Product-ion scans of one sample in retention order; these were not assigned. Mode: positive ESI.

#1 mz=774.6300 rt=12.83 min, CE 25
strong (>30%): 184.073
medium (5-30%): 774.637

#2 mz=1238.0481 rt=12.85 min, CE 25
strong (>30%): 617.510 643.526
medium (5-30%): 184.073

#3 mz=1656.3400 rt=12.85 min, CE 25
strong (>30%): 184.073
medium (5-30%): 185.076
weak (<5%): 86.097

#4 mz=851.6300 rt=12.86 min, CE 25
strong (>30%): 184.073
medium (5-30%): 86.097 162.955 185.076 792.565

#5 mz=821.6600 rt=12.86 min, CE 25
strong (>30%): 184.073
medium (5-30%): 86.097 185.076 821.657
weak (<5%): 638.583

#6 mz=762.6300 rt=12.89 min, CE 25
strong (>30%): 184.073
weak (<5%): 185.076 762.638

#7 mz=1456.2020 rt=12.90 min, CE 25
strong (>30%): 652.598 776.591 835.664
medium (5-30%): 86.097 146.982
weak (<5%): 104.107

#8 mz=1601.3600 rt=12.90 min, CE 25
strong (>30%): 184.073
medium (5-30%): 185.076

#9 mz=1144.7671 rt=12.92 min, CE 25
strong (>30%): 1144.766
medium (5-30%): 982.714

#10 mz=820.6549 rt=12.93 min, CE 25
strong (>30%): 184.073
medium (5-30%): 820.659
weak (<5%): 86.097

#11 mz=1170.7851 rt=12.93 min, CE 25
strong (>30%): 1170.783
medium (5-30%): 1008.730

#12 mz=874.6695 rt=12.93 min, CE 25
strong (>30%): 184.073
medium (5-30%): 874.667
weak (<5%): 86.097

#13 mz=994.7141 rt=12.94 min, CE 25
strong (>30%): 994.713
weak (<5%): 184.073 305.979 698.368 832.658 926.614

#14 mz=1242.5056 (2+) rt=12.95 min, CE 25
strong (>30%): 652.599 776.590 777.594 835.664 836.667
medium (5-30%): 86.097 146.981 653.602 778.597 837.671
weak (<5%): 184.073

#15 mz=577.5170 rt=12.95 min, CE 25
strong (>30%): 577.515
medium (5-30%): 81.070 83.086 85.102 95.086 97.101 109.101 121.101 123.117 135.117 239.237 265.246
weak (<5%): 111.117 264.268

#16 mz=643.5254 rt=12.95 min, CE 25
strong (>30%): 643.523
weak (<5%): 301.856 305.245 339.288 361.271

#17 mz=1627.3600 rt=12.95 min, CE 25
strong (>30%): 184.073
medium (5-30%): 185.076
weak (<5%): 813.682 814.685

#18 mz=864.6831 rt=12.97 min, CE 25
strong (>30%): 146.981 184.073 681.577 805.569
medium (5-30%): 86.097 659.595

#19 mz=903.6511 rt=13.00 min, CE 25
strong (>30%): 184.073 652.599 776.591 835.664
medium (5-30%): 86.097 146.981 185.076 292.039 903.664
weak (<5%): 622.587

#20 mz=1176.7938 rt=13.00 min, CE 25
strong (>30%): 1176.792
medium (5-30%): 1014.740
weak (<5%): 184.072 527.159

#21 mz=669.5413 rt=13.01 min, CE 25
strong (>30%): 669.540
medium (5-30%): 651.647
weak (<5%): 264.268 265.275 282.278 283.282 300.289 301.292 318.299 319.303 339.290 369.390 387.287 633.638

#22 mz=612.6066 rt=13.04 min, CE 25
strong (>30%): 264.268
medium (5-30%): 612.606

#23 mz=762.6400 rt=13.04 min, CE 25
strong (>30%): 184.073
medium (5-30%): 185.076
weak (<5%): 186.077

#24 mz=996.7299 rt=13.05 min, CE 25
strong (>30%): 996.728
weak (<5%): 184.073 834.677

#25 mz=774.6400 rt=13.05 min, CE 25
strong (>30%): 184.073 633.580
medium (5-30%): 774.642
weak (<5%): 95.086

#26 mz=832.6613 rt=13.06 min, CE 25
strong (>30%): 832.661

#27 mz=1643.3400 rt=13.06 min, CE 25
strong (>30%): 832.661 833.664

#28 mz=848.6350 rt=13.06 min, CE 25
strong (>30%): 848.636
medium (5-30%): 184.073
weak (<5%): 86.097 146.981 185.077 490.353 663.620 789.574

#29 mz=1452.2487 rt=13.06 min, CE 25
strong (>30%): 832.661

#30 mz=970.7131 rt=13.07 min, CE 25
strong (>30%): 970.713
weak (<5%): 184.073 808.662

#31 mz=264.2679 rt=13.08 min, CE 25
strong (>30%): 264.268
weak (<5%): 82.066

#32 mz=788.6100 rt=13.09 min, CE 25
strong (>30%): 184.073
weak (<5%): 185.076

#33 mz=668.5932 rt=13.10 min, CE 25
strong (>30%): 668.593

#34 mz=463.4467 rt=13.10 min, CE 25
strong (>30%): 463.447
weak (<5%): 407.386

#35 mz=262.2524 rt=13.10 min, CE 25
strong (>30%): 262.252
weak (<5%): 82.065

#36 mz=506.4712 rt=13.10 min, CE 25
strong (>30%): 506.470

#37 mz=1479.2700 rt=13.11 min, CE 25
strong (>30%): 832.661 833.665
medium (5-30%): 204.086 264.268
weak (<5%): 660.663

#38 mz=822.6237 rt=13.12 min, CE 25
strong (>30%): 822.617
medium (5-30%): 164.008 184.073 292.299 681.578 763.559
weak (<5%): 86.097 120.966 146.981 185.077 264.268 639.574 659.597 779.553

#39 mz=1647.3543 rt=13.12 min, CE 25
strong (>30%): 654.614 778.606 837.680
medium (5-30%): 86.097 146.981 184.073 653.605 776.591 777.592 834.670 835.670 836.670
weak (<5%): 652.600

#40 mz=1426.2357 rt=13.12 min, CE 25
strong (>30%): 832.661
medium (5-30%): 806.645

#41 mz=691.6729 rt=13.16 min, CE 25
strong (>30%): 262.252
medium (5-30%): 184.073 204.086 250.252 263.256 264.268 280.263 610.590 628.601 629.605
weak (<5%): 611.596

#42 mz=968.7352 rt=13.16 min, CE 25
strong (>30%): 264.268 278.284 968.731
medium (5-30%): 252.268 262.252 282.279 614.622 626.622 628.637 644.633
weak (<5%): 266.284

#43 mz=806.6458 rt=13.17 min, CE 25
strong (>30%): 806.645

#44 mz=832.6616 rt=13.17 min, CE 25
strong (>30%): 832.661
weak (<5%): 184.073

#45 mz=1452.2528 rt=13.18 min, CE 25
strong (>30%): 806.646
medium (5-30%): 832.661

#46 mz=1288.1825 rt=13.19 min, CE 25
strong (>30%): 642.578 668.594

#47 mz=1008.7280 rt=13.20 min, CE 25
strong (>30%): 1008.728
weak (<5%): 846.677

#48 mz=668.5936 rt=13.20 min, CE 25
strong (>30%): 668.593
weak (<5%): 650.645

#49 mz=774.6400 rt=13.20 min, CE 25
strong (>30%): 184.073
medium (5-30%): 633.580
weak (<5%): 774.638

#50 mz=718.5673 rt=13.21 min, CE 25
strong (>30%): 184.073
medium (5-30%): 577.517 718.569

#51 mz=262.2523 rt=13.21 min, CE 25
strong (>30%): 262.252
weak (<5%): 82.065

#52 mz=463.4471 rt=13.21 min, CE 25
strong (>30%): 463.447
weak (<5%): 407.385

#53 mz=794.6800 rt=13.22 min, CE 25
strong (>30%): 184.073 264.268 265.272
medium (5-30%): 146.981 252.268 262.252 263.256 266.275 282.278 361.273 614.616 616.631 632.627 735.527

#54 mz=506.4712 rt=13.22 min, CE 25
strong (>30%): 506.470
weak (<5%): 213.904 488.482

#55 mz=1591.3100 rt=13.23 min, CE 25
strong (>30%): 184.073 806.646 807.649

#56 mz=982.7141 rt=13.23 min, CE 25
strong (>30%): 982.713
weak (<5%): 820.664

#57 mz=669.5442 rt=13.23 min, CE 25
strong (>30%): 651.650
medium (5-30%): 282.278 300.288

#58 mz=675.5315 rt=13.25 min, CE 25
strong (>30%): 675.524
weak (<5%): 81.070 83.086 95.086 97.101 109.101 184.073

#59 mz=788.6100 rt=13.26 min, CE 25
strong (>30%): 184.073
weak (<5%): 185.076

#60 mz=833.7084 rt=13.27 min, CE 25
strong (>30%): 184.073

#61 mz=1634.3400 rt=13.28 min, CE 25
strong (>30%): 184.073 640.598 641.602 764.589 765.593 823.662 824.666
medium (5-30%): 86.097 104.107 146.981 666.616 763.562 822.639 849.688

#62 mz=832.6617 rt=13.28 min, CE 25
strong (>30%): 832.661
weak (<5%): 184.073 185.077 385.272

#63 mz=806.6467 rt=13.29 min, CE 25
strong (>30%): 806.646
medium (5-30%): 184.073
weak (<5%): 86.097 146.981 162.955 185.076 186.077 623.498

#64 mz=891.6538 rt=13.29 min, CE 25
strong (>30%): 640.598 764.590 823.663
medium (5-30%): 86.097 146.981 184.073 292.040 708.596 832.587 891.649

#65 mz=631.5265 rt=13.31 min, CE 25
strong (>30%): 262.252 263.256 631.524
medium (5-30%): 250.252 251.256 264.268 265.271 280.263 281.266 613.609
weak (<5%): 282.279

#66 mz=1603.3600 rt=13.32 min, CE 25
strong (>30%): 184.073
medium (5-30%): 185.076
weak (<5%): 801.678 802.683

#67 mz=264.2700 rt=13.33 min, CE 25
strong (>30%): 264.268
weak (<5%): 82.065 100.076 109.101 214.155 214.175 246.148 246.185 246.228

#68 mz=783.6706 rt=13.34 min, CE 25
strong (>30%): 184.073
medium (5-30%): 86.097 146.981 600.503 724.494 783.672
weak (<5%): 264.268 600.608

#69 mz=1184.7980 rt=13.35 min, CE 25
strong (>30%): 1184.798
medium (5-30%): 1022.745

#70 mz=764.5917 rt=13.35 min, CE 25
strong (>30%): 640.598 764.590
medium (5-30%): 146.981

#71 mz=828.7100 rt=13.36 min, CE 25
strong (>30%): 184.073
medium (5-30%): 185.076

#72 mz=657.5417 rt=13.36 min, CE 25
strong (>30%): 657.538
weak (<5%): 339.290 361.269 440.378

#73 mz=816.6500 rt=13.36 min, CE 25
strong (>30%): 184.073
medium (5-30%): 185.076

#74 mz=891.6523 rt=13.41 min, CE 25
strong (>30%): 640.598 764.590 823.663
medium (5-30%): 86.097 146.981 184.073 292.040 708.594 832.584 891.644
weak (<5%): 274.028

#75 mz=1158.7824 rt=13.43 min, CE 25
strong (>30%): 1158.781
medium (5-30%): 996.729

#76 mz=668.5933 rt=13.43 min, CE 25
strong (>30%): 668.593
weak (<5%): 650.643

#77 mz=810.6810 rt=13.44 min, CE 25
strong (>30%): 184.073 262.252
medium (5-30%): 86.097 146.981 250.252 264.268 280.263 605.548 612.606 627.531 630.617 751.552 792.667
weak (<5%): 614.623

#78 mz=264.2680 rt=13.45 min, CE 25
strong (>30%): 264.268
weak (<5%): 82.066

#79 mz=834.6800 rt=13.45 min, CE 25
strong (>30%): 834.676
weak (<5%): 184.073 415.318 693.620

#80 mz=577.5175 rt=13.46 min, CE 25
strong (>30%): 577.516
medium (5-30%): 81.070 83.086 85.102 95.086 97.101 109.101 121.101 123.117 135.117 239.237 265.250
weak (<5%): 111.117 247.241

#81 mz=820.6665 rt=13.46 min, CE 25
strong (>30%): 184.073 820.662
weak (<5%): 264.268

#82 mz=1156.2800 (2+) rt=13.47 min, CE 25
strong (>30%): 264.268 506.851 1156.277
medium (5-30%): 265.271 279.038 423.079 507.353 632.632 633.636 654.424 994.222 1074.747 1075.248 1075.748

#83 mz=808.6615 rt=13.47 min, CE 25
strong (>30%): 808.661
medium (5-30%): 184.073
weak (<5%): 86.097 146.981 625.514 749.505

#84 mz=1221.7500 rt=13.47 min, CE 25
strong (>30%): 261.028 279.038 423.080 654.425 655.426 1175.751
medium (5-30%): 321.049 424.083 492.368 493.375 806.382 807.379 1013.700 1157.729

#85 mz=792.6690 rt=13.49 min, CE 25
strong (>30%): 184.073 262.252 264.268
medium (5-30%): 250.252 280.263 612.606 614.621 630.617
weak (<5%): 252.268 493.381

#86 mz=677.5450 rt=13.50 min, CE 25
strong (>30%): 677.548

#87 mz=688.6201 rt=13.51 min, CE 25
strong (>30%): 688.619

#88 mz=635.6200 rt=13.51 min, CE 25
strong (>30%): 250.252 251.256 264.268 265.271 266.275
medium (5-30%): 252.268 253.271 267.278 268.263 269.266 282.279 283.282 599.593 617.606

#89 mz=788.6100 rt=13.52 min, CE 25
strong (>30%): 184.073
medium (5-30%): 788.618
weak (<5%): 185.076

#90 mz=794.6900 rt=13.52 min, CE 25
strong (>30%): 264.268
medium (5-30%): 184.073 252.268 282.279 614.622 632.632 794.691
weak (<5%): 616.637

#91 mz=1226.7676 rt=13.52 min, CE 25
strong (>30%): 1158.782
medium (5-30%): 1180.764
weak (<5%): 996.730

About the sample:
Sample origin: Homo sapiens
Mass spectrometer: ABI Sciex 6600 TripleTOF
Material: Cultured cells
Strain: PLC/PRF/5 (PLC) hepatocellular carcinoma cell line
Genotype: wild type
Sample: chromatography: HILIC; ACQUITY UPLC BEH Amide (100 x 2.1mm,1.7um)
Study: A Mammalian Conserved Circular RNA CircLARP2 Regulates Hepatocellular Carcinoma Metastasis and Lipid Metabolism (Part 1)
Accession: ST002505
